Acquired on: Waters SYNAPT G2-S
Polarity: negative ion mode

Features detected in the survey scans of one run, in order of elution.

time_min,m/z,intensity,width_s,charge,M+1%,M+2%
5.82,617.096,8.5e3,6,-,-,-
5.82,277.120,6.3e3,7,1,15,-
5.82,116.035,4.1e3,6,-,-,-
5.84,323.075,2.7e4,7,-,-,-
5.84,618.077,2.6e4,5,1,33,14
5.84,579.066,6.2e3,5,1,27,20
5.84,853.072,6.2e3,5,1,41,-
5.84,503.033,5.2e3,5,1,29,-
5.84,593.076,5.1e3,15,1,42,13
5.84,558.069,5.0e3,7,-,-,-
5.84,738.028,3.2e3,5,-,-,-
5.86,452.011,6.2e3,9,1,24,9
5.86,623.182,4.3e3,6,1,33,-
5.86,301.142,3.7e3,9,-,-,-
5.86,740.188,3.4e3,6,1,33,-
5.86,869.172,3.3e3,5,1,47,-
5.87,695.171,3.0e4,5,1,30,16
5.87,908.184,9.5e3,6,1,38,22
5.87,508.139,4.6e3,5,1,25,-
5.87,229.120,3.3e3,6,-,-,-
5.87,701.177,3.1e3,7,1,38,-
5.89,481.986,2.5e4,9,1,20,13
5.89,380.064,1.9e4,13,1,21,6
5.89,310.117,1.3e4,4,1,15,13
5.89,279.055,1.2e4,6,1,10,-
5.89,319.992,6.5e3,6,-,-,-
5.89,421.083,5.8e3,5,1,28,-
5.89,516.976,4.9e3,6,-,-,-
5.91,442.975,1.6e4,9,1,21,14
5.91,152.011,1.4e4,8,1,11,-
5.91,203.002,5.1e3,8,-,-,-
5.91,292.942,3.6e3,18,-,-,-
5.92,278.033,1.2e4,9,1,12,-
5.92,331.098,7.7e3,5,1,19,18
5.92,270.110,3.9e3,6,-,-,-
5.92,373.174,3.5e3,7,-,-,-
5.92,257.013,3.2e3,17,-,-,-
5.92,428.065,3.1e3,6,-,-,-
5.94,354.064,1.1e4,6,1,25,9
5.94,266.152,5.9e3,5,-,-,-
5.94,665.103,4.4e3,6,1,30,-
5.94,574.148,4.2e3,6,1,24,-
5.96,321.056,6.4e3,5,2,31,-
5.96,423.959,5.8e3,20,-,-,-
5.96,302.137,3.9e3,13,-,-,-
5.96,495.122,3.7e3,4,1,27,-
5.96,643.121,3.5e3,7,1,26,-
5.96,114.092,3.2e3,7,-,-,-
5.98,559.068,1.7e4,5,1,28,11
5.98,346.056,9.3e3,6,1,22,-
5.98,444.025,7.5e3,5,-,-,-
5.98,285.146,6.9e3,5,1,16,-
5.98,284.126,5.3e3,14,1,14,-
5.98,581.050,3.6e3,6,1,29,-
5.98,351.034,3.6e3,6,-,-,-
5.98,191.020,3.3e3,21,-,-,-
5.98,520.056,3.2e3,6,1,34,-
5.99,274.094,1.3e4,6,1,13,-
5.99,794.061,4.7e3,6,1,42,-
5.99,679.020,4.2e3,6,1,29,-
6.01,287.126,7.5e3,9,-,-,-
6.03,246.045,2.5e4,5,1,13,-
6.03,243.045,1.3e4,6,1,11,-
6.03,543.076,1.3e4,5,1,28,15
6.03,481.038,4.5e3,5,-,-,-
6.03,469.050,4.3e3,5,-,-,-
6.03,478.037,3.8e3,5,-,-,-
6.03,618.076,3.6e3,5,-,-,-
6.03,328.105,3.1e3,5,-,-,-
6.04,539.116,1.8e4,7,1,21,14
6.04,362.093,1.3e4,6,-,-,-
6.04,317.173,1.1e4,4,1,17,-
6.04,752.128,9.8e3,5,1,34,20
6.04,347.093,9.1e3,8,1,21,-
6.04,283.050,7.5e3,4,-,-,-
6.04,629.138,7.2e3,4,-,-,-
6.04,254.067,5.9e3,5,-,-,-
6.04,202.109,5.7e3,11,-,-,-
6.04,227.104,5.4e3,7,-,-,-
6.04,274.040,5.3e3,8,-,-,-
6.04,530.184,4.2e3,4,-,-,-
6.04,330.064,4.1e3,6,-,-,-
6.04,249.052,3.5e3,5,-,-,-
6.04,258.044,3.1e3,7,-,-,-
6.06,277.003,6.0e3,12,-,-,-
6.06,437.012,4.1e3,4,-,-,-
6.06,352.091,3.7e3,6,-,-,-
6.06,315.056,3.1e3,5,-,-,-
6.08,243.136,2.4e4,5,1,13,-
6.08,337.109,1.9e4,6,1,15,-
6.08,443.011,1.9e4,5,-,-,-
6.08,465.991,1.5e4,10,1,28,-
6.08,298.003,1.5e4,5,1,15,-
6.08,190.054,6.7e3,8,-,-,-
6.08,601.974,6.0e3,7,1,21,23
6.08,787.154,5.4e3,5,-,-,-
6.08,213.024,5.4e3,5,-,-,-
6.08,952.011,5.1e3,6,1,40,38
6.08,307.104,4.3e3,9,-,-,-
6.08,238.075,3.3e3,6,-,-,-
6.11,321.066,2.1e4,12,1,14,4
6.11,717.016,1.9e4,7,1,29,21
6.11,366.979,1.7e4,10,1,13,-
6.11,497.998,1.5e4,21,1,22,20
6.11,439.093,1.4e4,5,1,19,-
6.11,197.808,7.7e3,7,-,-,-
6.11,195.811,6.0e3,6,-,-,-
6.11,199.805,4.2e3,7,-,-,-
6.11,732.990,3.9e3,8,1,26,-
6.11,250.970,3.4e3,8,-,-,-
6.11,306.012,3.4e3,5,-,-,-
6.11,160.841,3.1e3,7,-,-,-
6.12,458.181,9.9e3,4,-,-,-
6.12,419.067,9.3e3,10,-,-,-
6.12,987.037,9.1e3,7,1,41,23
6.12,601.091,5.9e3,6,-,-,-
6.12,142.050,3.9e3,7,-,-,-
6.12,460.074,3.7e3,5,-,-,-
6.12,1006.031,3.4e3,6,1,36,-
6.12,1038.037,3.2e3,8,1,56,39
6.12,871.993,3.2e3,7,1,39,-
6.12,1003.011,3.1e3,7,1,47,39
6.14,787.069,2.5e4,7,1,31,21
6.14,195.069,1.3e4,7,-,-,-
6.14,1022.063,1.1e4,7,1,42,31
6.14,121.029,1.0e4,12,-,-,-
6.14,771.037,6.7e3,7,1,36,24
6.14,768.018,6.2e3,9,1,34,28
6.14,736.010,5.9e3,8,1,38,25
6.14,636.999,5.4e3,7,-,-,-
6.14,602.066,5.3e3,5,1,39,22
6.14,348.968,5.2e3,9,-,-,-
6.14,1057.090,5.2e3,7,1,47,-
6.14,251.030,4.9e3,8,-,-,-
6.14,392.031,4.0e3,5,-,-,-
6.16,332.045,2.3e4,5,1,13,-
6.16,151.040,2.2e4,11,-,-,-
6.16,451.057,2.0e4,5,1,19,-
6.16,460.115,1.4e4,5,-,-,-
6.16,380.158,1.4e4,5,1,18,-
6.16,349.109,7.6e3,6,1,14,-
6.16,309.012,5.3e3,5,-,-,-
6.16,535.020,5.1e3,8,1,22,-
6.16,425.126,4.5e3,4,-,-,-
6.16,505.084,3.4e3,4,-,-,-
6.16,641.120,3.2e3,5,-,-,-
6.16,638.139,3.0e3,5,-,-,-
6.18,437.042,2.3e4,5,1,17,5
6.18,371.100,1.7e4,6,1,20,-
6.18,474.049,1.1e4,6,1,19,-
6.18,507.064,5.3e3,8,-,-,-
6.18,353.994,3.4e3,8,-,-,-
6.19,283.988,2.4e4,9,1,14,-
6.19,323.089,2.2e4,4,1,18,-
6.19,247.069,1.4e4,6,-,-,-
6.19,766.021,1.4e4,8,1,30,-
6.19,155.071,1.3e4,6,1,12,-
6.19,801.047,1.2e4,6,1,35,34
6.19,237.044,1.2e4,6,1,11,-
6.19,554.008,5.0e3,8,1,31,-
6.19,434.041,4.5e3,5,-,-,-
6.19,322.097,4.0e3,6,-,-,-
6.19,254.982,3.8e3,10,-,-,-
6.19,159.032,3.4e3,6,-,-,-
6.19,439.025,3.3e3,5,-,-,-
6.21,514.996,1.4e4,7,1,23,-
6.21,284.115,8.3e3,8,1,16,-
6.21,425.056,8.0e3,4,1,18,-
6.21,283.130,7.9e3,5,-,-,-
6.21,122.036,7.9e3,16,-,-,-
6.21,414.099,6.6e3,4,-,-,-
6.21,218.997,5.6e3,5,-,-,-
6.21,202.109,4.0e3,5,-,-,-
6.23,815.027,1.6e4,7,1,32,32
6.23,346.163,1.2e4,5,1,17,-
6.23,162.056,5.7e3,5,-,-,-
6.23,567.988,5.3e3,8,-,-,-
6.23,1050.022,4.7e3,6,1,31,48
6.23,206.045,4.1e3,5,-,-,-
6.23,220.959,4.1e3,5,-,-,-
6.23,563.099,3.4e3,5,-,-,-
6.23,231.078,3.1e3,5,-,-,-
6.24,137.060,2.4e4,10,1,8,-
6.24,560.981,1.6e4,8,1,19,22
6.24,829.007,1.4e4,6,1,33,46
6.24,780.001,1.1e4,9,1,33,40
6.24,391.120,7.6e3,7,-,-,-
6.24,313.060,4.1e3,9,-,-,-
6.24,650.979,3.7e3,7,1,22,-
6.24,664.957,3.6e3,7,-,-,-
6.24,1099.029,3.5e3,6,1,42,62
6.24,359.094,3.4e3,5,-,-,-
6.24,844.981,3.1e3,6,1,27,40
6.26,380.958,1.4e4,10,1,12,12
6.26,345.077,8.8e3,5,1,17,-
6.26,180.066,6.4e3,5,-,-,-
6.26,566.989,6.2e3,7,-,-,-
6.26,553.010,5.2e3,8,-,-,-
6.26,695.171,5.1e3,5,1,27,21
6.26,494.076,4.2e3,4,-,-,-
6.26,549.001,3.9e3,8,-,-,-
6.26,568.987,3.7e3,8,-,-,-
6.26,608.072,3.3e3,5,-,-,-
6.26,804.201,3.2e3,5,-,-,-
6.26,239.000,3.1e3,11,-,-,-
6.28,282.990,1.5e4,10,-,-,-
6.28,771.122,7.2e3,5,1,37,-
6.28,319.098,6.3e3,7,-,-,-
6.28,577.121,6.0e3,5,-,-,-
6.28,327.073,5.9e3,5,-,-,-
6.28,757.142,4.9e3,5,-,-,-
6.28,152.017,4.2e3,6,-,-,-
6.28,509.105,3.1e3,5,-,-,-
6.30,203.002,1.6e4,5,1,8,-
6.30,319.051,4.6e3,6,-,-,-
6.30,283.050,4.4e3,5,-,-,-
6.30,206.997,4.3e3,5,-,-,-
6.30,929.182,4.2e3,4,-,-,-
6.30,716.167,4.1e3,4,1,35,-
6.30,529.012,3.8e3,8,1,29,-
6.30,605.066,3.6e3,7,-,-,-
6.30,123.044,3.2e3,9,-,-,-
6.30,722.116,3.1e3,6,-,-,-
6.31,375.088,2.5e4,4,1,14,-
6.31,454.150,1.2e4,4,-,-,-
6.31,323.082,9.6e3,6,-,-,-
6.31,511.976,8.2e3,11,1,22,16
6.31,485.143,7.8e3,5,-,-,-
6.31,291.019,6.9e3,7,-,-,-
6.31,693.082,6.7e3,8,1,28,-
6.31,472.161,6.4e3,4,1,22,-
6.31,517.984,5.5e3,9,1,33,-
6.31,644.076,5.4e3,4,1,25,-
6.31,667.161,3.6e3,4,-,-,-
6.33,578.098,2.8e4,5,1,28,9
6.33,709.201,2.4e4,4,1,32,-
6.33,347.094,1.8e4,6,-,-,-
6.33,175.025,1.5e4,5,-,-,-
6.33,627.104,1.4e4,5,1,33,21
6.33,463.056,1.3e4,5,1,19,-
6.33,285.146,1.2e4,5,-,-,-
6.33,426.111,1.0e4,4,1,27,-
6.33,270.008,9.8e3,6,1,11,-
6.33,113.024,9.7e3,5,-,-,-
6.33,348.091,7.9e3,7,1,32,-
6.33,310.043,6.6e3,4,-,-,-
6.33,639.123,6.2e3,4,-,-,-
6.33,202.018,5.9e3,5,-,-,-
6.33,649.086,5.9e3,5,-,-,-
6.33,730.996,5.9e3,7,1,31,-
6.33,457.148,5.4e3,5,-,-,-
6.33,277.039,4.9e3,7,-,-,-
6.33,307.105,4.7e3,6,-,-,-
6.33,445.131,4.6e3,4,-,-,-
6.33,212.063,4.2e3,5,-,-,-
6.33,287.162,4.2e3,4,-,-,-
6.33,570.126,4.1e3,5,-,-,-
6.33,725.177,3.2e3,5,-,-,-
6.35,197.045,2.7e4,10,1,12,-
6.35,273.146,1.6e4,4,1,16,-
6.35,613.125,1.4e4,6,1,28,-
6.35,153.055,1.0e4,10,-,-,-
6.35,495.151,1.0e4,5,1,24,-
6.35,449.042,6.2e3,5,-,-,-
6.35,261.088,4.7e3,4,-,-,-
6.35,312.158,3.1e3,5,-,-,-
6.35,594.071,3.1e3,5,-,-,-
6.35,459.163,3.1e3,5,-,-,-
6.36,247.094,2.3e4,5,-,-,-
6.36,357.084,1.3e4,6,1,18,-
6.36,331.062,1.3e4,5,-,-,-
6.36,445.044,6.7e3,5,-,-,-
6.36,658.056,5.3e3,4,-,-,-
6.36,313.094,4.4e3,6,1,28,-
6.36,707.061,3.1e3,4,-,-,-
6.36,462.111,3.0e3,7,-,-,-
6.38,402.099,1.3e4,4,-,-,-
6.38,615.110,1.3e4,4,1,25,21
6.38,281.101,1.1e4,6,-,-,-
6.38,399.075,9.7e3,8,-,-,-
6.38,129.055,8.4e3,8,-,-,-
6.38,245.097,8.2e3,4,-,-,-
6.38,364.049,8.0e3,6,-,-,-
6.38,650.138,7.3e3,4,-,-,-
6.38,387.132,4.8e3,8,-,-,-
6.38,717.016,4.5e3,8,1,32,-
6.38,333.066,4.5e3,4,-,-,-
6.38,305.071,4.4e3,6,-,-,-
6.38,651.115,3.5e3,4,-,-,-
6.38,601.974,3.4e3,7,-,-,-
6.38,686.141,3.4e3,4,-,-,-
6.38,278.152,3.3e3,4,-,-,-
6.40,268.083,3.0e4,6,-,-,-
6.40,246.099,2.4e4,6,-,-,-
6.40,351.034,1.5e4,6,-,-,-
6.40,391.120,1.4e4,5,1,21,-
6.40,231.070,1.1e4,6,-,-,-
6.40,227.997,1.1e4,9,1,12,-
6.40,291.099,1.1e4,5,-,-,-
6.40,371.100,9.3e3,6,1,19,-
6.40,376.040,7.9e3,5,-,-,-
6.40,276.019,7.8e3,5,-,-,-
6.40,438.103,5.5e3,6,-,-,-
6.40,224.093,5.1e3,6,-,-,-
6.40,292.086,4.7e3,10,-,-,-
6.40,580.034,4.5e3,5,-,-,-
6.40,264.092,4.3e3,6,-,-,-
6.40,202.109,4.2e3,6,-,-,-
6.40,591.085,4.1e3,8,1,52,31
6.40,286.004,4.0e3,6,-,-,-
6.40,515.032,3.6e3,15,-,-,-
6.40,285.062,3.1e3,5,-,-,-
6.42,361.109,2.1e4,11,1,17,-
6.42,240.124,1.8e4,5,-,-,-
6.42,310.129,7.3e3,5,-,-,-
6.42,250.071,6.4e3,6,-,-,-
6.42,367.023,6.4e3,5,-,-,-
6.42,364.108,6.2e3,6,-,-,-
6.42,310.094,5.4e3,5,-,-,-
6.42,195.103,4.8e3,5,-,-,-
6.42,343.048,4.4e3,6,-,-,-
6.42,210.077,3.6e3,6,-,-,-
6.44,298.094,2.6e4,5,-,-,-
6.44,329.032,1.6e4,6,-,-,-
6.44,456.111,1.4e4,6,1,29,-
6.44,313.062,1.0e4,5,-,-,-
6.44,249.098,9.9e3,5,-,-,-
6.44,162.056,8.1e3,6,-,-,-
6.44,669.122,6.9e3,5,-,-,-
6.44,259.029,6.5e3,6,-,-,-
6.44,269.116,5.9e3,5,-,-,-
6.44,526.073,5.3e3,7,1,37,-
6.44,134.061,5.0e3,5,-,-,-
6.44,363.130,4.6e3,8,-,-,-
6.44,395.099,4.3e3,6,-,-,-
6.44,191.020,4.3e3,16,-,-,-
6.44,332.046,3.7e3,6,-,-,-
6.44,439.093,3.3e3,5,-,-,-
6.44,315.157,3.0e3,5,-,-,-
6.46,335.136,1.5e4,6,1,18,-
6.46,248.060,1.2e4,4,-,-,-
6.46,633.172,1.2e4,4,1,27,-
6.46,191.083,1.2e4,5,-,-,-
6.46,174.056,1.2e4,10,-,-,-
6.46,291.019,8.0e3,6,-,-,-
6.46,301.141,7.7e3,6,-,-,-
6.46,288.019,7.0e3,6,-,-,-
6.46,162.023,4.6e3,7,-,-,-
6.46,494.070,4.3e3,5,-,-,-
6.46,324.113,4.3e3,4,-,-,-
6.46,187.007,3.8e3,10,-,-,-
6.46,211.061,3.5e3,6,-,-,-
6.46,480.007,3.5e3,9,-,-,-
6.46,483.053,3.3e3,4,-,-,-
6.46,278.071,3.2e3,12,-,-,-
6.46,643.120,3.2e3,6,-,-,-
6.48,331.098,2.9e4,5,1,15,-
6.48,259.077,2.7e4,4,1,12,-
6.48,504.061,1.6e4,4,1,28,-
6.48,113.024,1.4e4,6,-,-,-
6.48,467.120,1.3e4,5,1,23,-
6.48,561.126,1.1e4,4,-,-,-
6.48,242.997,1.0e4,7,1,12,-
6.48,268.120,9.6e3,7,-,-,-
6.48,325.108,9.3e3,5,-,-,-
6.48,429.086,9.0e3,4,-,-,-
6.48,519.132,8.6e3,7,1,30,-
6.48,358.200,7.7e3,4,-,-,-
6.48,389.019,7.4e3,4,-,-,-
6.48,130.033,6.3e3,4,-,-,-
6.48,163.040,5.8e3,7,-,-,-
6.48,150.032,5.0e3,5,-,-,-
6.48,384.131,4.7e3,4,-,-,-
6.48,273.093,3.9e3,4,-,-,-
6.48,486.134,3.9e3,4,-,-,-
6.48,526.140,3.9e3,4,-,-,-
6.48,375.129,3.8e3,12,-,-,-
6.48,511.049,3.3e3,4,-,-,-
6.50,234.081,1.9e4,7,-,-,-
6.50,115.039,1.7e4,5,-,-,-
6.50,365.102,1.6e4,8,-,-,-
6.50,450.110,1.4e4,5,-,-,-
6.50,410.055,1.4e4,5,1,20,-
6.50,373.113,1.0e4,5,-,-,-
6.50,282.990,9.3e3,9,-,-,-
6.50,113.060,8.5e3,5,-,-,-
6.50,157.050,8.0e3,5,-,-,-
6.50,300.074,7.3e3,5,-,-,-
6.50,290.070,6.4e3,10,-,-,-
6.50,253.120,5.4e3,4,-,-,-
6.50,351.120,5.1e3,5,-,-,-
6.50,642.097,4.4e3,5,-,-,-
6.50,131.071,4.4e3,4,-,-,-
6.50,299.072,4.4e3,5,-,-,-
6.50,268.026,4.1e3,4,-,-,-
6.50,295.012,3.9e3,5,-,-,-
6.50,529.011,3.7e3,4,-,-,-
6.50,302.071,3.6e3,6,-,-,-
6.50,416.043,3.2e3,4,-,-,-
6.51,166.087,1.4e4,5,-,-,-
